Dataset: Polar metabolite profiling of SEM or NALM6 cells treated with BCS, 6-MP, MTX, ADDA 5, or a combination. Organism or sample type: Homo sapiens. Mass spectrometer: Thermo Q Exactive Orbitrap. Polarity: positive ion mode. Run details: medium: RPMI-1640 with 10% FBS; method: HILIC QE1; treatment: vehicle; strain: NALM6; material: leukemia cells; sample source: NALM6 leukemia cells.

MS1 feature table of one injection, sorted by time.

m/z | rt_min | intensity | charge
319.124 | 7.26 | 2.5e5 | -
219.056 | 7.26 | 2.2e5 | -
401.214 | 7.26 | 2.0e5 | -
227.102 | 7.26 | 1.9e5 | -
378.102 | 7.26 | 1.7e5 | -
182.045 | 7.26 | 1.5e5 | -
397.074 | 7.26 | 1.4e5 | -
349.076 | 7.26 | 1.4e5 | -
381.171 | 7.26 | 1.3e5 | -
680.479 | 7.26 | 1.2e5 | -
488.150 | 7.26 | 1.1e5 | -
215.102 | 7.26 | 9.8e4 | -
243.061 | 7.26 | 9.7e4 | -
366.103 | 7.26 | 9.0e4 | -
381.038 | 7.26 | 8.8e4 | -
214.032 | 7.29 | 4.0e5 | -
337.030 | 7.29 | 2.3e5 | -
320.060 | 7.29 | 1.9e5 | -
291.051 | 7.29 | 1.7e5 | -
174.087 | 7.29 | 1.5e5 | -
427.096 | 7.29 | 1.1e5 | -
123.079 | 7.34 | 4.7e5 | -
314.084 | 7.34 | 1.4e5 | -
345.042 | 7.34 | 9.8e4 | -
332.146 | 7.37 | 1.4e5 | -
469.039 | 7.37 | 8.5e4 | -
174.127 | 7.39 | 9.6e4 | -
166.090 | 7.42 | 2.2e5 | -
189.985 | 7.42 | 1.8e5 | -
366.132 | 7.45 | 5.4e5 | -
338.097 | 7.45 | 3.2e5 | -
375.198 | 7.45 | 2.6e5 | -
334.075 | 7.45 | 2.1e5 | -
352.087 | 7.45 | 1.8e5 | -
344.108 | 7.45 | 1.2e5 | -
129.018 | 7.45 | 1.1e5 | -
206.102 | 7.47 | 7.3e5 | -
392.118 | 7.47 | 4.7e5 | -
183.076 | 7.47 | 4.3e5 | -
332.095 | 7.47 | 2.9e5 | -
349.124 | 7.47 | 2.8e5 | -
321.129 | 7.47 | 2.8e5 | -
213.098 | 7.47 | 2.3e5 | -
291.068 | 7.47 | 1.9e5 | -
312.092 | 7.47 | 1.8e5 | -
363.102 | 7.47 | 1.5e5 | -
319.046 | 7.47 | 1.1e5 | -
147.028 | 7.50 | 7.0e5 | -
111.066 | 7.50 | 5.1e5 | -
274.091 | 7.50 | 3.8e5 | -
205.191 | 7.50 | 2.7e5 | -
166.108 | 7.50 | 2.7e5 | -
178.108 | 7.50 | 2.3e5 | -
362.083 | 7.50 | 2.1e5 | -
103.058 | 7.50 | 1.9e5 | -
548.228 | 7.50 | 1.8e5 | -
82.052 | 7.50 | 1.8e5 | -
663.452 | 7.50 | 1.4e5 | -
202.180 | 7.50 | 1.4e5 | -
167.154 | 7.50 | 1.2e5 | -
107.060 | 7.50 | 1.2e5 | -
237.196 | 7.50 | 1.1e5 | -
346.124 | 7.50 | 1.1e5 | -
195.069 | 7.50 | 9.8e4 | -
178.159 | 7.50 | 9.8e4 | -
153.077 | 7.53 | 7.0e5 | -
310.112 | 7.53 | 4.0e5 | -
257.997 | 7.53 | 2.9e5 | -
155.092 | 7.53 | 2.6e5 | -
149.082 | 7.53 | 2.5e5 | -
124.094 | 7.53 | 2.2e5 | -
274.055 | 7.53 | 1.5e5 | -
266.087 | 7.55 | 7.3e5 | -
326.071 | 7.55 | 2.4e5 | -
195.061 | 7.55 | 2.0e5 | -
188.055 | 7.58 | 6.4e5 | -
405.113 | 7.58 | 3.5e5 | -
402.115 | 7.58 | 3.3e5 | -
258.218 | 7.58 | 2.8e5 | -
204.050 | 7.58 | 2.7e5 | -
258.079 | 7.58 | 2.3e5 | -
144.029 | 7.58 | 1.7e5 | -
541.140 | 7.58 | 1.7e5 | -
338.071 | 7.58 | 1.6e5 | -
296.066 | 7.58 | 1.5e5 | -
152.016 | 7.58 | 1.3e5 | -
216.050 | 7.58 | 1.2e5 | -
197.055 | 7.61 | 6.5e5 | -
132.070 | 7.61 | 5.8e5 | -
134.069 | 7.61 | 4.6e5 | -
143.056 | 7.61 | 3.4e5 | -
209.076 | 7.61 | 2.2e5 | -
347.059 | 7.61 | 1.7e5 | -
144.138 | 7.61 | 1.4e5 | -
297.057 | 7.61 | 1.3e5 | -
448.050 | 7.63 | 7.0e5 | -
497.059 | 7.63 | 6.2e5 | -
501.053 | 7.63 | 6.1e5 | -
391.052 | 7.63 | 5.3e5 | -
707.075 | 7.63 | 5.0e5 | -
